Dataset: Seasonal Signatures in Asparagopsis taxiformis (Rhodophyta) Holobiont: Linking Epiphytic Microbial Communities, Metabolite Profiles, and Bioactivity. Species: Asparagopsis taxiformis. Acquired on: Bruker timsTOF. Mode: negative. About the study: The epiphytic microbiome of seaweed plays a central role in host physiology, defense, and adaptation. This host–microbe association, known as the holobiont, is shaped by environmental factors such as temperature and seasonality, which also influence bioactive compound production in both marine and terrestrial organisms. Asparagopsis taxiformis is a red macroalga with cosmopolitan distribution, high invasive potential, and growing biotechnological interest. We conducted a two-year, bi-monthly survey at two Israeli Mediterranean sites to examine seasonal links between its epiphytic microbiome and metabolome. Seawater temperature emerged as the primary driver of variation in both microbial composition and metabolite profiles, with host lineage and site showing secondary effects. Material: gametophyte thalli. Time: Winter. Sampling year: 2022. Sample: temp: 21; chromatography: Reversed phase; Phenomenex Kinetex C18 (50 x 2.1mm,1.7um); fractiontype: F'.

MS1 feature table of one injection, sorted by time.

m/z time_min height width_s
386.6873 5.29 2.8e3 25
179.8446 5.29 2.8e3 57
292.7476 5.29 2.5e3 29
636.6166 5.29 2.4e3 9
642.6118 5.29 2.3e3 9
770.3583 5.29 1.9e3 22
221.0676 5.29 1.8e3 26
388.7487 5.29 1.5e3 12
222.7653 5.29 1.2e3 22
640.6141 5.32 4.1e3 11
624.5205 5.32 3.9e3 25
450.7054 5.32 3.3e3 33
240.7521 5.32 2.9e3 46
358.9329 5.32 2.6e3 7
448.7074 5.32 2.2e3 33
290.7495 5.32 2.1e3 33
710.4521 5.32 1.7e3 23
434.7545 5.32 1.7e3 6
432.7573 5.32 1.5e3 21
288.7901 5.32 1.4e3 29
808.3706 5.32 1.2e3 29
162.9203 5.34 1.8e3 59
430.7607 5.34 1.4e3 22
438.6860 5.34 1.2e3 6
300.6842 5.37 3.6e3 28
506.5929 5.37 3.3e3 16
612.7380 5.37 2.6e3 14
428.6983 5.37 2.2e3 32
452.7032 5.37 2.1e3 32
536.5476 5.39 3.2e3 7
542.5428 5.39 3.0e3 8
368.7179 5.39 2.0e3 7
508.5905 5.39 1.7e3 12
222.8178 5.39 1.7e3 29
810.3700 5.39 1.5e3 26
474.7665 5.42 2.2e3 9
642.5961 5.42 2.1e3 7
492.6609 5.42 1.9e3 7
449.6493 5.42 1.4e3 7
700.5132 5.45 2.8e3 23
